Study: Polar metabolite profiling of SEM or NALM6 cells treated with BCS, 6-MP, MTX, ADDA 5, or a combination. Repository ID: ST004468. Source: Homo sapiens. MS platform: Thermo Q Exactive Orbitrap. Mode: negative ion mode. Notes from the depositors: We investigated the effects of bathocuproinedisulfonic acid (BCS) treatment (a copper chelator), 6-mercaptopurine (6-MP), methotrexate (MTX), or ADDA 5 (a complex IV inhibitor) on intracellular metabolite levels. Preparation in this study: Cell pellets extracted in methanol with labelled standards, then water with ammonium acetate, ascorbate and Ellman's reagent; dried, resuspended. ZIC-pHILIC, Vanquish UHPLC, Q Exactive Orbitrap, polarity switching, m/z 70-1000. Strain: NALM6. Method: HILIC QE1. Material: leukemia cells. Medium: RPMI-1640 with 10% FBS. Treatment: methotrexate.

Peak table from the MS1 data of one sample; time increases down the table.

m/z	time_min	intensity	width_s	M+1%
72.993	6.92	5.8e5	6	-
157.124	6.92	5.8e5	11	-
380.065	6.92	5.6e5	5	-
269.039	6.92	5.6e5	5	-
144.030	6.92	5.6e5	8	-
95.980	6.92	5.4e5	6	-
234.062	6.92	5.4e5	14	-
251.988	6.92	5.3e5	6	-
446.991	6.92	5.2e5	11	-
161.036	6.92	5.1e5	10	-
96.960	6.92	5.1e5	6	-
271.068	6.92	5.0e5	6	-
264.073	6.92	4.9e5	5	-
362.054	6.92	4.8e5	4	-
275.041	6.92	4.8e5	8	-
134.047	6.92	4.7e5	16	-
118.999	6.92	4.7e5	6	-
357.095	6.92	4.5e5	5	-
139.004	6.92	4.1e5	11	-
373.948	6.92	4.1e5	14	-
216.052	6.92	4.1e5	6	-
307.004	6.92	4.1e5	5	-
204.015	6.92	4.0e5	6	-
245.078	6.92	3.9e5	5	-
271.058	6.92	3.9e5	13	-
380.053	6.92	3.8e5	5	-
397.008	6.92	3.8e5	5	-
377.035	6.92	3.7e5	8	-
91.727	6.92	3.7e5	6	-
116.035	6.92	3.6e5	24	-
205.987	6.92	3.6e5	10	-
215.978	6.92	3.5e5	16	-
377.074	6.92	3.5e5	5	-
158.046	6.92	3.5e5	10	-
311.089	6.92	3.5e5	5	-
337.013	6.92	3.4e5	6	-
232.964	6.92	3.3e5	8	-
350.054	6.92	3.3e5	8	-
558.998	6.92	3.2e5	5	-
106.996	6.94	4.2e6	18	10
